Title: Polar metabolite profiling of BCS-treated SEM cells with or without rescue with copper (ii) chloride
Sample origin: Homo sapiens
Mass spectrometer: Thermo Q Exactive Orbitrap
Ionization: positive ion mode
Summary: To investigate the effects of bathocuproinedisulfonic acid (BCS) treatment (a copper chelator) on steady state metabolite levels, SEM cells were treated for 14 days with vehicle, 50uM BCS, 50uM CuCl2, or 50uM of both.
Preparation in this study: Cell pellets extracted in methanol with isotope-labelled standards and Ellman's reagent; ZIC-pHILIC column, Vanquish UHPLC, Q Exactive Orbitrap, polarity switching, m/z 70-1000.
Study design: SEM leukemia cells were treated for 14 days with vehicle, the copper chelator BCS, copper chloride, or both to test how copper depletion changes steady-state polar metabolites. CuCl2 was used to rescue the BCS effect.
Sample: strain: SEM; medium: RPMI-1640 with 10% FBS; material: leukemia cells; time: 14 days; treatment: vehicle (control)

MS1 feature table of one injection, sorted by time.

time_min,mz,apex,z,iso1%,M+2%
11.07,611.021,1.3e5,-,-,-
11.07,167.034,1.2e5,-,-,-
11.07,314.107,9.9e4,-,-,-
11.07,263.076,7.5e4,-,-,-
11.07,185.044,6.9e4,-,-,-
11.07,282.082,6.8e4,-,-,-
11.07,445.382,6.6e4,-,-,-
11.07,267.084,6.6e4,-,-,-
11.07,213.123,6.6e4,-,-,-
11.07,365.205,5.9e4,-,-,-
11.07,240.143,5.7e4,-,-,-
11.10,753.963,2.1e5,-,-,-
11.10,191.066,1.6e5,-,-,-
11.10,180.050,1.1e5,-,-,-
11.10,233.065,5.8e4,-,-,-
11.12,97.029,1.1e5,-,-,-
11.12,140.034,1.0e5,-,-,-
11.12,426.990,1.0e5,-,-,-
11.12,279.071,6.9e4,-,-,-
11.12,664.454,6.1e4,-,-,-
11.12,145.986,5.9e4,-,-,-
11.14,97.991,2.0e5,-,-,-
11.14,627.945,1.9e5,-,-,-
11.14,567.060,1.7e5,-,-,-
11.14,97.027,6.4e4,-,-,-
11.17,589.008,5.6e5,1,31,18
11.17,560.923,4.9e5,1,17,-
11.17,139.018,2.6e5,-,-,-
11.17,601.951,2.5e5,1,21,-
11.17,547.000,2.2e5,-,-,-
11.17,586.974,1.8e5,-,-,-
11.17,912.001,1.2e5,-,-,-
11.17,567.927,7.9e4,-,-,-
11.17,180.045,7.9e4,-,-,-
11.17,112.967,7.1e4,-,-,-
11.17,213.094,6.4e4,-,-,-
11.17,260.196,5.7e4,-,-,-
11.17,139.050,5.6e4,-,-,-
11.19,567.967,2.4e5,-,-,-
11.19,104.107,1.3e5,-,-,-
11.19,212.087,6.9e4,-,-,-
11.19,184.082,5.9e4,-,-,-
11.19,502.243,5.6e4,-,-,-
11.19,525.029,5.4e4,-,-,-
11.22,551.953,3.6e5,1,28,20
11.22,545.949,2.1e5,-,-,-
11.22,369.099,8.6e4,-,-,-
11.22,212.106,8.6e4,-,-,-
11.22,178.123,6.5e4,-,-,-
11.22,177.112,6.0e4,-,-,-
11.22,322.076,5.7e4,-,-,-
11.22,188.092,5.7e4,-,-,-
11.22,270.083,5.7e4,-,-,-
11.22,746.095,5.5e4,-,-,-
11.22,349.073,5.4e4,-,-,-
11.24,243.026,1.7e5,-,-,-
11.24,508.032,1.3e5,-,-,-
11.24,247.056,1.1e5,-,-,-
11.24,388.341,6.0e4,-,-,-
11.24,611.972,5.6e4,-,-,-
11.24,461.206,5.4e4,-,-,-
11.24,297.059,5.4e4,-,-,-
11.27,303.047,1.7e5,-,-,-
11.27,364.064,8.5e4,-,-,-
11.27,281.099,8.0e4,-,-,-
11.27,266.088,7.9e4,-,-,-
11.27,538.084,7.0e4,-,-,-
11.30,348.069,2.8e5,-,-,-
11.30,258.061,2.6e5,-,-,-
11.30,159.040,1.9e5,-,-,-
11.30,294.081,1.3e5,-,-,-
11.30,589.951,9.7e4,-,-,-
11.30,264.071,9.0e4,-,-,-
11.30,88.039,8.6e4,-,-,-
11.30,706.010,7.1e4,-,-,-
11.32,312.092,1.5e5,-,-,-
11.32,168.123,1.2e5,-,-,-
11.32,215.006,8.7e4,-,-,-
11.32,299.037,5.7e4,-,-,-
11.35,317.047,3.3e5,-,-,-
11.35,137.065,1.0e5,-,-,-
11.35,205.155,6.1e4,-,-,-
11.37,333.021,8.8e4,-,-,-
11.37,319.112,6.8e4,-,-,-
11.37,582.906,5.7e4,-,-,-
11.37,347.058,5.4e4,-,-,-
11.40,375.113,1.4e5,-,-,-
11.40,287.037,9.5e4,-,-,-
11.40,245.026,7.1e4,-,-,-
11.40,362.118,7.1e4,-,-,-
11.40,206.055,6.1e4,-,-,-
11.42,744.079,8.5e4,-,-,-
11.45,365.067,2.6e5,-,-,-
11.45,360.113,2.0e5,-,-,-
11.45,307.065,1.2e5,-,-,-
11.45,381.040,8.0e4,-,-,-
11.47,230.175,5.6e4,-,-,-
11.50,350.155,1.7e5,-,-,-
11.50,450.018,6.8e4,-,-,-
11.50,538.167,5.9e4,-,-,-
11.52,343.053,5.2e5,1,12,-
11.52,363.150,1.4e5,-,-,-
11.52,631.167,1.2e5,-,-,-
11.52,287.087,7.0e4,-,-,-
11.55,404.024,1.7e5,-,-,-
11.55,187.000,6.6e4,-,-,-
11.57,175.181,1.5e5,-,-,-
11.57,288.071,1.0e5,-,-,-
11.57,263.087,5.6e4,-,-,-
11.57,179.107,5.5e4,-,-,-
11.60,181.008,2.5e5,-,-,-
11.60,484.276,9.9e4,-,-,-
11.60,290.146,9.7e4,-,-,-
11.65,160.076,1.4e5,-,-,-
11.65,128.954,8.6e4,-,-,-
11.68,175.144,2.0e5,-,-,-
11.68,343.083,7.2e4,-,-,-
11.68,142.948,6.4e4,-,-,-
11.68,396.914,5.9e4,-,-,-
11.68,333.042,5.8e4,-,-,-
11.70,146.165,1.4e5,-,-,-
11.70,340.079,1.1e5,-,-,-
11.70,238.038,7.5e4,-,-,-
11.70,345.042,5.8e4,-,-,-
11.78,170.092,3.6e5,-,-,-
11.78,196.126,5.8e4,-,-,-
11.80,746.095,2.7e5,1,28,-
11.83,307.076,5.6e5,1,12,-
11.83,254.996,1.1e5,-,-,-
11.83,225.978,7.2e4,-,-,-
11.85,195.025,5.0e5,-,-,-
11.85,123.040,4.7e5,1,10,15
11.85,164.067,2.6e5,-,-,-
11.85,141.051,2.1e5,-,-,-
11.85,276.071,1.7e5,-,-,-
11.85,228.975,1.4e5,-,-,-
11.85,156.991,1.3e5,-,-,-
11.85,213.035,1.2e5,-,-,-
11.85,236.051,1.0e5,-,-,-
11.85,265.976,8.6e4,-,-,-
11.85,207.109,8.5e4,-,-,-
11.85,115.964,6.9e4,-,-,-
11.85,197.023,6.8e4,-,-,-
11.85,212.056,6.7e4,-,-,-
11.85,336.926,6.5e4,-,-,-
11.85,256.951,6.4e4,-,-,-
11.85,171.102,6.3e4,-,-,-
11.85,230.971,6.3e4,-,-,-
11.85,158.986,6.0e4,-,-,-
11.88,117.114,1.7e5,-,-,-
11.88,310.086,1.5e5,-,-,-
11.88,153.993,1.2e5,-,-,-
11.88,211.003,1.1e5,-,-,-
11.88,217.045,9.3e4,-,-,-
11.88,616.158,7.3e4,-,-,-
11.88,112.967,7.2e4,-,-,-
11.88,82.014,6.8e4,-,-,-
11.90,613.154,3.2e5,1,23,-
11.90,641.146,1.8e5,-,-,-
11.90,675.079,1.3e5,-,-,-
11.90,281.026,9.0e4,-,-,-
11.90,635.139,6.5e4,-,-,-
11.93,210.061,1.9e5,-,-,-
11.93,590.088,1.3e5,-,-,-
11.93,281.953,7.4e4,-,-,-
11.93,259.093,7.2e4,-,-,-
11.95,203.150,5.3e5,1,9,-
11.95,215.016,5.1e5,-,-,-
11.95,277.102,2.7e5,-,-,-
11.95,134.967,1.2e5,-,-,-
11.95,156.948,1.1e5,-,-,-
11.95,230.990,7.4e4,-,-,-
11.98,248.077,7.7e4,-,-,-
12.01,454.096,1.5e5,-,-,-
12.01,322.076,7.1e4,-,-,-
12.03,278.087,6.1e4,-,-,-
12.06,263.087,5.3e5,1,13,-
12.06,142.939,3.3e5,-,-,-
12.06,245.077,2.7e5,-,-,-
12.06,249.072,2.7e5,-,-,-
12.06,285.069,6.8e4,-,-,-
12.06,271.053,6.5e4,-,-,-
12.08,164.920,1.6e5,-,-,-
12.08,215.081,1.5e5,-,-,-
12.08,262.888,1.1e5,-,-,-
12.08,388.086,6.5e4,-,-,-
12.11,280.066,1.8e5,-,-,-
12.11,201.040,9.7e4,-,-,-
12.11,621.934,9.1e4,-,-,-
12.13,294.081,7.0e4,-,-,-
12.13,212.085,5.5e4,-,-,-
12.16,528.926,1.3e5,1,26,-
12.16,522.931,6.9e4,-,-,-
12.16,566.922,6.3e4,-,-,-
12.16,466.012,5.5e4,-,-,-
12.18,506.958,4.6e5,1,10,-
12.18,547.972,4.5e5,1,29,16
12.18,444.030,3.7e5,1,13,-
12.18,524.955,3.4e5,1,19,14
12.18,523.971,2.5e5,1,21,-
12.18,528.940,1.5e5,-,-,-
12.18,561.966,8.1e4,-,-,-
12.18,537.898,6.9e4,-,-,-
12.18,565.979,6.1e4,-,-,-
12.21,563.946,1.4e5,-,-,-
12.21,297.056,1.4e5,-,-,-
12.21,569.951,6.3e4,-,-,-
12.21,97.029,5.9e4,-,-,-
12.23,256.030,1.2e5,-,-,-
12.23,274.041,1.0e5,-,-,-
12.23,578.923,9.0e4,-,-,-
12.23,128.954,8.0e4,-,-,-
12.23,698.966,7.2e4,-,-,-
12.26,310.008,1.4e5,-,-,-
12.26,176.995,8.2e4,-,-,-
12.26,230.990,8.1e4,-,-,-
12.26,289.980,6.2e4,-,-,-
12.28,236.998,1.3e5,-,-,-
12.28,292.982,1.0e5,-,-,-
12.28,314.964,7.5e4,-,-,-
12.33,362.984,6.3e4,-,-,-
12.33,245.026,5.8e4,-,-,-
12.36,405.006,8.3e4,-,-,-
12.39,389.031,5.0e5,1,15,-
12.39,384.076,3.8e5,1,13,-
12.39,175.180,1.7e5,-,-,-
12.39,341.002,9.0e4,-,-,-
12.39,411.013,7.9e4,-,-,-
12.41,606.083,1.6e5,1,26,-
12.41,322.992,1.3e5,-,-,-
12.41,706.078,8.4e4,-,-,-
12.44,320.000,1.6e5,-,-,-
12.44,304.023,7.8e4,-,-,-
12.44,296.984,7.7e4,-,-,-
12.46,243.965,7.1e5,1,10,-
12.46,259.939,1.2e5,-,-,-
12.46,464.939,9.6e4,-,-,-
12.46,507.961,8.8e4,-,-,-
12.46,546.987,6.8e4,-,-,-
12.46,483.973,6.7e4,-,-,-
12.46,322.033,6.4e4,-,-,-
12.46,521.937,6.4e4,-,-,-
12.46,706.507,6.2e4,-,-,-
12.46,522.987,5.5e4,-,-,-
12.49,505.959,5.1e5,-,-,-
12.49,258.061,1.1e5,-,-,-
12.49,284.991,8.4e4,-,-,-
12.49,536.914,6.7e4,-,-,-
12.49,210.100,5.9e4,-,-,-
12.51,505.974,1.4e5,-,-,-
12.51,263.016,1.2e5,-,-,-
12.51,618.194,1.2e5,-,-,-
12.51,618.069,1.2e5,-,-,-
12.51,241.034,9.5e4,-,-,-
12.51,499.950,5.4e4,-,-,-
12.54,527.940,1.3e5,-,-,-
12.54,189.179,9.1e4,-,-,-
12.54,706.220,8.6e4,-,-,-
12.56,112.051,8.2e4,-,-,-
12.59,400.087,5.9e4,-,-,-
12.59,261.121,5.5e4,-,-,-
12.61,344.048,1.1e5,-,-,-
12.61,263.087,7.7e4,-,-,-
12.64,328.074,4.0e5,1,14,-
12.64,306.092,3.2e5,-,-,-
12.64,705.935,6.9e4,-,-,-
12.66,189.160,3.7e5,1,12,-
12.71,157.170,1.6e5,-,-,-
12.79,424.101,1.8e5,-,-,-
12.79,142.948,7.2e4,-,-,-
12.82,618.320,6.6e4,-,-,-
12.84,115.087,2.1e5,-,-,-
12.84,547.080,2.0e5,1,24,-
12.87,369.248,1.9e5,1,26,-
12.97,272.022,1.2e5,-,-,-
12.97,341.002,8.7e4,-,-,-
13.02,300.053,8.6e4,-,-,-
13.05,405.026,1.9e5,-,-,-
13.05,400.070,1.4e5,-,-,-
13.05,706.364,6.6e4,-,-,-
13.05,377.031,6.2e4,-,-,-
13.05,828.420,5.8e4,-,-,-
13.10,617.943,1.4e5,-,-,-
13.10,706.220,7.5e4,-,-,-
13.12,563.975,5.0e5,1,26,16
13.12,545.981,2.2e5,-,-,-
13.12,561.941,1.2e5,-,-,-
13.12,585.958,1.0e5,-,-,-
13.12,617.818,1.0e5,-,-,-
13.12,171.102,6.5e4,-,-,-
13.12,605.004,6.2e4,-,-,-
13.15,586.992,8.1e4,-,-,-
13.15,562.991,7.2e4,-,-,-
13.17,545.966,1.8e5,1,35,-
13.17,709.929,1.6e5,-,-,-
13.17,598.066,1.4e5,-,-,-
13.17,405.008,1.3e5,-,-,-
13.17,603.022,7.3e4,-,-,-
13.20,144.102,4.2e5,1,8,-
13.20,576.918,6.9e4,-,-,-
13.22,621.439,9.2e4,-,-,-
13.22,243.158,6.9e4,-,-,-
13.22,583.924,5.5e4,-,-,-
13.25,152.057,1.5e5,-,-,-
13.30,709.786,1.3e5,-,-,-
13.30,712.358,6.6e4,-,-,-
13.30,620.068,6.5e4,-,-,-
13.33,710.073,1.6e5,-,-,-
13.33,621.314,1.1e5,-,-,-
13.33,618.319,7.5e4,-,-,-
13.33,294.984,5.8e4,-,-,-
13.35,279.010,4.6e5,1,11,-
13.35,257.029,1.0e5,-,-,-
13.35,621.565,7.2e4,-,-,-
13.35,239.018,5.7e4,-,-,-
13.38,827.918,6.8e4,3,106,-
13.38,274.056,6.0e4,-,-,-
13.40,828.085,7.8e4,-,-,-
13.48,709.643,5.9e4,-,-,-
13.50,710.216,1.3e5,-,-,-
13.50,400.886,7.4e4,-,-,-
13.50,210.100,5.6e4,-,-,-
13.58,164.085,3.0e5,-,-,-
13.58,988.641,1.6e5,-,-,-
13.58,988.465,1.3e5,-,-,-
13.58,988.877,1.2e5,-,-,-
13.58,158.081,6.6e4,-,-,-
13.61,304.899,6.8e4,-,-,-
13.63,988.700,2.5e5,-,-,-
13.63,382.875,7.1e4,-,-,-
13.68,164.091,1.4e5,-,-,-
13.68,988.583,1.4e5,-,-,-
13.71,988.524,1.8e5,-,-,-
13.73,933.720,9.1e4,-,-,-
13.76,988.818,1.2e5,-,-,-
13.81,988.760,1.2e5,-,-,-
13.81,988.406,1.0e5,-,-,-
13.84,988.994,6.5e4,-,-,-
13.86,216.632,5.5e4,-,-,-
13.89,250.051,1.6e5,-,-,-
13.89,710.358,9.6e4,-,-,-
13.89,464.003,9.5e4,-,-,-
13.89,91.054,8.1e4,-,-,-
13.89,407.053,7.4e4,-,-,-
13.89,119.086,6.9e4,-,-,-
13.89,186.149,6.7e4,-,-,-
13.89,166.050,5.8e4,-,-,-
13.91,276.071,5.1e5,1,11,-
13.91,555.143,4.9e5,1,26,-
13.91,194.045,3.9e5,-,-,-
13.91,286.055,3.6e5,-,-,-
13.91,212.055,3.5e5,-,-,-
13.91,385.071,1.5e5,-,-,-
13.91,621.188,1.3e5,-,-,-
13.91,401.048,1.2e5,-,-,-
13.91,422.034,1.2e5,-,-,-
13.91,425.139,9.6e4,-,-,-
13.91,660.169,9.4e4,-,-,-
13.91,84.081,9.2e4,-,-,-
13.91,492.182,7.8e4,-,-,-
13.91,423.030,7.3e4,-,-,-
13.91,442.021,5.6e4,-,-,-
13.94,366.039,7.1e5,1,15,-
13.94,367.133,5.6e5,1,13,-
13.94,476.195,4.4e5,1,13,-
13.94,246.181,4.3e5,1,12,-
13.94,258.060,2.8e5,-,-,-
13.94,380.128,1.9e5,-,-,-
13.94,388.021,1.9e5,-,-,-
13.94,687.104,1.7e5,-,-,-
13.94,468.181,1.6e5,-,-,-
13.94,382.014,1.5e5,-,-,-
13.94,681.094,9.9e4,-,-,-
13.94,400.052,9.5e4,-,-,-
13.94,240.050,9.3e4,-,-,-
13.94,344.075,6.5e4,-,-,-
13.96,110.071,2.1e5,-,-,-
13.96,154.130,1.5e5,-,-,-
13.96,366.213,1.4e5,-,-,-
13.96,712.215,9.2e4,-,-,-
13.96,709.642,7.9e4,-,-,-
13.96,830.752,7.2e4,-,-,-
13.96,322.092,7.1e4,-,-,-
13.96,712.072,6.5e4,-,-,-
13.99,154.124,5.1e5,-,-,-
13.99,714.721,1.3e5,-,-,-
13.99,828.586,7.9e4,-,-,-
13.99,621.565,6.4e4,-,-,-
14.01,136.100,2.5e5,-,-,-
14.01,137.116,2.1e5,-,-,-
14.01,90.094,1.8e5,-,-,-
14.01,155.120,6.4e4,-,-,-
14.01,766.847,5.6e4,-,-,-
14.04,177.109,1.7e5,-,-,-
14.04,714.805,1.1e5,-,-,-
14.04,714.972,8.9e4,-,-,-
14.04,371.059,6.2e4,-,-,-
14.04,191.077,5.5e4,-,-,-
14.04,169.095,5.4e4,-,-,-
14.06,199.091,1.6e5,-,-,-
